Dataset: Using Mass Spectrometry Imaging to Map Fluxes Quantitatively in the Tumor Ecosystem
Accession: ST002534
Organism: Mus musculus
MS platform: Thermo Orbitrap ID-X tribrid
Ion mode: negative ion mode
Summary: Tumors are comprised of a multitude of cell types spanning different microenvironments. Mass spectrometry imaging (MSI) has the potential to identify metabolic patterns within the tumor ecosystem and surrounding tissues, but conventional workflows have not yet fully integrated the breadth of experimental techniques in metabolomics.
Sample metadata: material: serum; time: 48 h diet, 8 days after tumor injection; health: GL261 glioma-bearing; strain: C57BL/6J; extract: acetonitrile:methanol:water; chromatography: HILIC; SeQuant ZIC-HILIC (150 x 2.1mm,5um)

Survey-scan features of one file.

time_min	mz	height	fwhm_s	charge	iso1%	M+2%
0.64	311.169	3.2e4	18	-	-	-
0.67	250.194	1.2e5	10	-	-	-
0.67	736.521	1.1e5	8	-	-	-
0.67	266.225	1.0e5	8	-	-	-
0.67	489.278	9.4e4	8	-	-	-
0.67	555.443	8.6e4	8	1	38	-
0.67	279.734	7.5e4	10	-	-	-
0.67	178.880	7.3e4	10	-	-	-
0.67	501.396	7.1e4	8	-	-	-
0.67	449.365	5.3e4	8	-	-	-
0.67	327.341	5.2e4	10	-	-	-
0.67	235.170	4.5e4	14	-	-	-
0.67	277.720	4.1e4	8	-	-	-
0.67	447.349	4.1e4	8	-	-	-
0.67	445.333	3.8e4	10	-	-	-
0.71	281.261	1.3e5	12	-	-	-
0.71	473.283	1.3e5	12	-	-	-
0.71	295.264	1.3e5	12	-	-	-
0.71	331.264	1.2e5	12	-	-	-
0.71	280.227	1.1e5	12	-	-	-
0.71	253.224	1.0e5	8	-	-	-
0.71	355.264	1.0e5	10	-	-	-
0.71	533.459	9.5e4	12	-	-	-
0.71	281.263	9.2e4	12	-	-	-
0.71	255.246	9.0e4	14	-	-	-
0.71	311.295	8.8e4	10	1	19	-
0.71	279.250	8.7e4	12	-	-	-
0.71	173.425	8.4e4	16	-	-	-
0.71	303.244	8.4e4	10	-	-	-
0.71	70.312	8.3e4	12	-	-	-
0.71	256.243	7.9e4	14	-	-	-
0.71	265.217	7.7e4	12	-	-	-
0.71	279.257	7.5e4	6	-	-	-
0.71	281.266	7.4e4	10	-	-	-
0.71	291.069	7.3e4	6	-	-	-
0.71	308.267	7.2e4	12	-	-	-
0.71	325.334	6.8e4	12	-	-	-
0.71	583.257	6.7e4	8	-	-	-
0.71	209.154	6.2e4	14	-	-	-
0.71	473.365	5.9e4	8	-	-	-
0.71	325.185	5.4e4	14	-	-	-
0.71	332.268	5.4e4	10	-	-	-
0.71	321.244	4.7e4	8	-	-	-
0.71	237.186	4.5e4	8	-	-	-
0.71	70.817	4.5e4	10	-	-	-
0.71	323.326	4.3e4	10	-	-	-
0.71	322.323	3.4e4	8	-	-	-
0.71	333.270	2.7e4	12	-	-	-
0.74	275.202	1.4e5	10	-	-	-
0.74	256.229	1.4e5	8	-	-	-
0.74	249.186	1.3e5	12	-	-	-
0.74	235.228	1.3e5	10	-	-	-
0.74	69.808	1.3e5	10	-	-	-
0.74	236.232	1.2e5	10	-	-	-
0.74	563.505	1.2e5	8	-	-	-
0.74	282.243	1.1e5	12	-	-	-
0.74	70.060	1.1e5	6	-	-	-
0.74	233.221	1.1e5	10	-	-	-
0.74	343.228	1.0e5	12	-	-	-
0.74	173.424	1.0e5	10	-	-	-
0.74	238.238	9.9e4	10	-	-	-
0.74	535.473	8.8e4	10	1	54	-
0.74	230.211	8.7e4	10	-	-	-
0.74	149.009	8.6e4	10	-	-	-
0.74	240.245	7.9e4	6	-	-	-
0.74	234.225	7.2e4	10	-	-	-
0.74	241.249	7.0e4	10	-	-	-
0.74	232.218	5.7e4	10	-	-	-
0.74	344.154	5.6e4	10	-	-	-
0.74	239.202	5.6e4	10	-	-	-
0.74	299.259	5.1e4	10	-	-	-
0.74	307.228	5.0e4	12	-	-	-
0.74	89.025	4.9e4	6	-	-	-
0.74	223.134	4.9e4	10	-	-	-
0.74	307.031	3.3e4	8	-	-	-
0.74	74.991	2.8e4	29	-	-	-
0.74	69.305	2.5e4	8	-	-	-
0.77	279.200	1.4e5	10	-	-	-
0.77	295.228	1.4e5	10	-	-	-
0.77	260.241	1.3e5	12	-	-	-
0.77	291.036	1.2e5	12	-	-	-
0.77	213.149	1.2e5	10	-	-	-
0.77	619.290	1.2e5	14	1	51	-
0.77	197.154	1.0e5	10	-	-	-
0.77	185.155	9.8e4	14	-	-	-
0.77	317.212	9.6e4	10	-	-	-
0.77	313.078	9.6e4	10	-	-	-
0.77	869.567	8.2e4	12	1	67	50
0.77	209.118	7.9e4	10	-	-	-
0.77	282.245	7.6e4	10	-	-	-
0.77	251.129	7.4e4	10	-	-	-
0.77	185.118	6.3e4	8	-	-	-
0.77	187.134	5.3e4	10	-	-	-
0.77	269.214	4.7e4	10	-	-	-
0.77	305.049	4.6e4	8	-	-	-
0.77	209.120	4.5e4	10	-	-	-
0.77	335.223	4.4e4	10	-	-	-
0.77	875.606	4.3e4	12	-	-	-
0.77	213.186	3.9e4	14	-	-	-
0.77	211.134	3.9e4	10	-	-	-
0.77	313.238	3.8e4	12	-	-	-
0.77	860.634	3.7e4	12	1	79	-
0.77	220.147	3.6e4	12	-	-	-
0.77	871.590	3.3e4	14	-	-	-
0.77	429.373	3.1e4	12	-	-	-
0.77	856.622	2.9e4	8	-	-	-
0.80	167.108	1.2e5	10	-	-	-
0.80	825.581	1.1e5	10	-	-	-
0.80	824.577	1.0e5	12	-	-	-
0.80	826.583	1.0e5	10	1	80	54
0.80	307.064	9.2e4	12	-	-	-
0.80	844.570	8.4e4	10	-	-	-
0.80	845.567	8.2e4	14	-	-	-
0.80	842.555	7.4e4	15	-	-	-
0.80	843.559	6.7e4	10	-	-	-
0.80	866.555	6.6e4	12	1	67	102
0.80	498.290	6.1e4	12	-	-	-
0.80	621.297	5.7e4	10	-	-	-
0.80	830.596	5.6e4	12	-	-	-
0.80	831.601	5.5e4	8	-	-	-
0.80	832.604	4.9e4	8	-	-	-
0.80	200.129	4.8e4	8	-	-	-
0.80	829.594	4.7e4	8	-	-	-
0.80	622.302	4.6e4	14	-	-	-
0.80	872.575	4.1e4	12	-	-	-
0.80	309.207	3.8e4	8	-	-	-
0.80	870.590	3.5e4	8	-	-	-
0.80	863.645	3.5e4	10	-	-	-
0.80	857.624	3.4e4	8	-	-	-
0.83	279.124	1.4e5	12	-	-	-
0.83	473.219	9.9e4	10	1	30	-
0.83	413.197	9.8e4	16	1	33	-
0.83	155.108	9.2e4	10	-	-	-
0.83	129.092	8.2e4	10	-	-	-
0.83	361.202	7.2e4	10	-	-	-
0.83	141.092	6.6e4	8	-	-	-
0.83	852.607	6.2e4	10	1	69	-
0.83	171.102	5.6e4	19	-	-	-
0.83	833.607	5.2e4	8	1	78	89
0.83	283.191	5.2e4	10	-	-	-
0.83	145.050	4.8e4	10	-	-	-
0.83	311.222	4.2e4	8	-	-	-
0.83	874.603	3.7e4	10	-	-	-
0.83	405.265	3.2e4	14	-	-	-
0.83	163.076	3.1e4	8	-	-	-
0.83	859.630	2.5e4	16	-	-	-
0.87	157.087	7.6e4	17	-	-	-
0.87	205.159	7.3e4	12	-	-	-
0.87	153.019	7.3e4	8	-	-	-
0.87	763.561	3.2e4	17	-	-	-
0.87	331.192	2.9e4	10	-	-	-
0.87	183.102	2.4e4	16	-	-	-
0.90	514.285	1.4e5	12	1	33	-
0.90	93.036	4.3e4	10	-	-	-
0.90	182.988	4.1e4	27	-	-	-
0.90	182.045	3.9e4	10	-	-	-
0.90	281.175	3.0e4	12	-	-	-
0.93	377.269	6.7e4	10	-	-	-
0.93	163.040	5.6e4	8	-	-	-
0.93	182.964	4.9e4	16	-	-	-
0.93	173.991	4.5e4	10	-	-	-
0.96	596.397	1.3e5	14	-	-	-
0.96	598.404	1.2e5	14	-	-	-
0.96	595.394	1.2e5	14	-	-	-
0.96	527.289	1.2e5	14	1	44	22
0.96	597.400	1.2e5	14	-	-	-
0.96	600.410	1.2e5	14	-	-	-
0.96	601.414	1.0e5	14	1	63	-
0.96	599.407	1.0e5	14	-	-	-
0.96	524.279	9.4e4	14	-	-	-
0.96	503.289	7.3e4	12	1	39	-
0.96	525.282	7.2e4	14	-	-	-
0.96	582.377	6.9e4	14	1	47	54
0.96	585.387	6.2e4	12	1	59	-
0.96	526.285	6.1e4	14	-	-	-
0.96	93.036	5.7e4	8	-	-	-
0.96	112.988	5.6e4	10	-	-	-
0.96	502.286	5.4e4	12	-	-	-
0.96	603.421	5.2e4	14	1	39	-
0.96	437.267	5.1e4	14	1	32	48
0.96	417.262	4.3e4	12	-	-	-
0.96	609.352	4.2e4	12	-	-	-
0.96	605.356	4.1e4	12	-	-	-
0.96	570.341	4.1e4	14	1	46	-
0.96	603.313	3.5e4	10	-	-	-
0.96	173.000	3.5e4	8	-	-	-
0.96	440.278	3.4e4	12	-	-	-
0.96	462.262	3.3e4	12	-	-	-
0.96	629.356	3.2e4	12	-	-	-
0.96	162.903	3.1e4	16	-	-	-
0.96	457.236	2.8e4	14	-	-	-
0.96	626.347	2.6e4	12	-	-	-
0.96	146.926	2.4e4	12	-	-	-
0.96	365.233	2.0e4	10	-	-	-
0.96	483.320	1.8e4	12	-	-	-
0.96	605.427	1.7e4	10	-	-	-
0.96	484.246	1.2e4	12	-	-	-
1.00	436.246	1.4e5	12	1	16	-
1.00	594.391	1.3e5	14	-	-	-
1.00	409.236	1.3e5	10	1	37	-
1.00	412.246	1.2e5	12	1	44	-
1.00	130.087	9.5e4	8	-	-	-
1.00	479.288	9.0e4	12	-	-	-
1.00	575.389	7.1e4	12	-	-	-
1.00	151.040	6.0e4	8	-	-	-
1.00	602.346	5.4e4	12	1	46	29
1.00	435.252	5.4e4	12	-	-	-
1.00	414.253	5.3e4	12	-	-	-
1.00	438.261	5.3e4	10	1	46	-
1.00	602.310	5.2e4	12	-	-	-
1.00	567.340	5.1e4	12	-	-	-
1.00	411.243	5.0e4	10	-	-	-
1.00	459.252	4.9e4	12	-	-	-
1.00	540.331	4.8e4	12	1	39	-
1.00	543.342	4.5e4	10	1	50	-
1.00	518.325	4.5e4	12	-	-	-
1.00	416.259	4.5e4	10	-	-	-
1.00	164.035	4.3e4	8	-	-	-
1.00	415.256	4.3e4	10	-	-	-
1.00	172.987	3.8e4	14	-	-	-
1.00	573.352	3.5e4	12	-	-	-
1.00	460.259	3.4e4	12	-	-	-
1.00	480.309	3.3e4	14	-	-	-
1.00	521.335	3.3e4	12	-	-	-
1.00	173.081	3.2e4	12	-	-	-
1.00	519.329	2.8e4	8	-	-	-
1.00	455.288	2.6e4	8	-	-	-
1.00	497.335	2.5e4	10	-	-	-
1.00	452.278	2.5e4	10	-	-	-
1.00	420.273	2.3e4	8	-	-	-
1.00	589.400	2.1e4	12	-	-	-
1.00	478.295	2.1e4	18	-	-	-
1.00	627.350	2.0e4	10	-	-	-
1.00	439.274	2.0e4	10	-	-	-
1.00	422.280	1.8e4	10	-	-	-
1.00	180.878	1.8e4	8	-	-	-
1.00	611.357	1.7e4	14	-	-	-
1.00	442.283	1.5e4	10	-	-	-
1.00	545.348	1.5e4	10	-	-	-
1.00	460.245	1.4e4	12	-	-	-
1.00	592.411	1.4e4	10	-	-	-
1.00	598.431	1.3e4	8	-	-	-
1.03	554.311	7.2e4	10	1	56	-
1.03	561.369	6.5e4	12	-	-	-
1.03	560.366	6.4e4	10	-	-	-
1.03	578.310	5.9e4	14	1	53	-
1.03	562.372	5.1e4	10	-	-	-
1.03	563.376	5.1e4	10	-	-	-
1.03	253.017	4.7e4	8	-	-	-
1.03	237.124	4.3e4	10	-	-	-
1.03	566.385	3.3e4	10	-	-	-
1.03	418.266	2.9e4	10	-	-	-
1.03	565.383	2.9e4	12	-	-	-
1.03	118.992	2.7e4	8	-	-	-
1.03	568.393	2.6e4	12	-	-	-
1.03	188.986	2.5e4	8	-	-	-
1.03	143.071	2.4e4	12	-	-	-
1.03	237.126	2.1e4	14	-	-	-
1.03	347.223	2.1e4	8	-	-	-
1.03	494.326	2.1e4	10	-	-	-
1.03	159.066	2.0e4	17	-	-	-
1.03	463.269	2.0e4	10	-	-	-
1.03	423.282	1.6e4	10	-	-	-
1.03	547.354	1.6e4	8	-	-	-
1.03	596.424	1.3e4	8	-	-	-
1.06	85.029	1.2e5	8	-	-	-
1.06	73.029	1.1e5	8	-	-	-
1.06	148.906	1.0e5	8	-	-	-
1.06	201.113	8.3e4	6	-	-	-
1.06	87.045	8.0e4	10	-	-	-
1.06	225.160	7.5e4	6	-	-	-
1.06	83.025	7.3e4	12	-	-	-
1.06	378.241	4.7e4	6	-	-	-
1.06	185.081	3.4e4	16	-	-	-
1.09	212.835	1.1e5	6	-	-	-
1.09	88.012	6.5e4	6	-	-	-
1.09	187.097	6.2e4	16	-	-	-
1.09	132.868	3.6e4	12	-	-	-
1.09	127.897	2.9e4	6	-	-	-
1.09	105.047	2.5e4	6	-	-	-
1.09	169.098	2.4e4	8	-	-	-
1.09	147.946	1.5e4	10	-	-	-
1.13	166.054	1.2e5	18	-	-	-
1.13	174.956	2.2e4	8	-	-	-
1.13	128.035	2.2e4	14	-	-	-
1.16	144.975	3.6e3	16	-	-	-
1.20	291.995	5.8e3	29	-	-	-
1.20	870.569	5.8e3	27	-	-	-
1.20	285.273	4.1e3	21	-	-	-
1.23	154.948	1.2e5	21	-	-	-
1.23	130.932	6.9e3	16	-	-	-
1.23	232.926	5.4e3	25	-	-	-
1.23	261.255	3.1e3	14	-	-	-
1.26	267.275	3.0e3	17	-	-	-
1.30	172.958	1.3e5	19	-	-	-
1.30	75.010	2.1e4	16	-	-	-
1.30	77.970	1.2e4	21	-	-	-
1.30	235.953	7.1e3	14	-	-	-
1.30	194.939	5.3e3	16	-	-	-
1.30	241.082	2.8e3	10	-	-	-
1.33	75.010	6.9e3	14	-	-	-
1.33	155.946	6.6e3	23	-	-	-
1.33	267.233	3.0e3	16	-	-	-
1.37	108.996	8.5e4	14	-	-	-
1.37	96.977	2.2e4	27	-	-	-
1.37	75.010	2.1e4	14	-	-	-
1.37	129.019	9.8e3	17	-	-	-
1.37	162.903	9.6e3	18	-	-	-
1.37	232.924	8.4e3	23	-	-	-
1.37	75.010	7.5e3	10	-	-	-
1.37	194.905	7.2e3	23	-	-	-
1.37	336.898	6.7e3	27	-	-	-
1.37	601.383	4.4e3	14	-	-	-
1.37	242.222	4.3e3	25	-	-	-
1.37	194.907	4.2e3	17	-	-	-
1.37	115.003	3.3e3	12	-	-	-
1.40	94.982	3.6e4	19	-	-	-
1.40	180.878	1.9e4	12	-	-	-
1.40	162.904	9.9e3	12	-	-	-
1.40	273.985	9.5e3	27	-	-	-
1.40	164.901	5.8e3	14	-	-	-
1.40	276.933	4.2e3	21	-	-	-
1.40	270.975	3.8e3	25	-	-	-
1.40	270.252	3.5e3	12	-	-	-
1.40	327.308	2.7e3	12	-	-	-
1.40	894.582	2.7e3	10	-	-	-
1.44	235.955	4.8e3	17	-	-	-
1.44	219.175	3.5e3	21	-	-	-
1.44	235.172	3.1e3	23	-	-	-
1.47	89.026	3.9e4	23	-	-	-
1.47	255.225	1.1e4	20	-	-	-
1.47	255.241	1.0e4	33	-	-	-
1.47	594.341	6.3e3	25	1	52	-
1.47	273.987	6.0e3	25	-	-	-
1.47	276.931	5.8e3	27	-	-	-
1.47	269.211	5.1e3	25	-	-	-
1.47	597.352	4.9e3	21	-	-	-
1.47	239.059	3.5e3	23	-	-	-
1.50	146.908	9.4e4	18	-	-	-
1.50	241.217	5.4e4	22	1	13	-
1.50	171.139	4.7e4	20	1	8	-
1.50	199.170	4.3e4	20	1	14	-
1.50	180.878	4.0e4	12	-	-	-
1.50	171.140	3.6e4	14	1	10	-
1.50	101.061	3.4e4	20	-	-	-
1.50	148.906	2.6e4	16	-	-	-
1.50	213.187	1.6e4	18	-	-	-
1.50	129.092	1.3e4	32	-	-	-
1.50	185.156	8.1e3	18	-	-	-
1.50	236.107	6.8e3	57	-	-	-
1.50	205.161	5.6e3	35	-	-	-
1.50	163.078	5.0e3	10	-	-	-
1.50	237.149	4.6e3	27	-	-	-
1.50	220.148	4.3e3	21	-	-	-
1.50	331.000	3.4e3	22	-	-	-
1.50	248.973	3.3e3	19	-	-	-
1.50	242.178	3.3e3	18	-	-	-
1.54	93.001	5.4e4	14	-	-	-
1.54	95.980	4.7e4	35	-	-	-
1.54	199.172	2.7e4	22	1	22	-
1.54	213.186	1.8e4	40	-	-	-
1.54	180.880	1.8e4	14	-	-	-
1.54	171.104	1.5e4	14	-	-	-
1.54	154.949	1.4e4	16	-	-	-
1.54	74.991	1.4e4	10	-	-	-
1.54	157.088	9.6e3	28	-	-	-
1.54	129.093	9.2e3	10	-	-	-
1.54	213.149	3.0e3	18	-	-	-
1.57	318.980	1.8e4	20	-	-	-
1.57	148.907	1.7e4	10	-	-	-
1.57	137.968	1.6e4	28	-	-	-
1.57	157.087	1.6e4	30	-	-	-
1.57	115.076	1.4e4	22	-	-	-
1.57	78.959	1.1e4	10	-	-	-
1.57	459.327	8.7e3	18	-	-	-
1.57	105.961	8.3e3	28	-	-	-
1.57	118.993	7.2e3	49	-	-	-
1.57	862.640	5.3e3	37	-	-	-
1.57	198.956	4.7e3	29	-	-	-
1.57	155.107	3.3e3	18	-	-	-
1.61	182.990	3.3e4	12	-	-	-
1.61	116.929	2.0e4	8	-	-	-
1.61	147.066	1.1e4	24	-	-	-
1.61	201.077	5.7e3	12	-	-	-
1.61	481.235	5.4e3	18	-	-	-
1.61	185.118	4.7e3	27	-	-	-
1.61	317.161	4.3e3	14	-	-	-
1.64	105.960	1.7e4	22	-	-	-
1.64	239.140	8.6e3	30	-	-	-
1.64	143.071	8.1e3	18	-	-	-
1.64	215.092	7.8e3	26	-	-	-
1.64	315.181	7.1e3	12	-	-	-
1.64	180.035	7.0e3	10	-	-	-
1.64	241.108	5.9e3	22	-	-	-
1.64	463.284	5.0e3	12	-	-	-
1.64	165.019	4.4e3	12	-	-	-
1.67	586.364	1.2e5	18	-	-	-
1.67	589.375	1.1e5	16	-	-	-
1.67	631.337	6.8e4	20	-	-	-
1.67	594.391	4.3e4	20	-	-	-
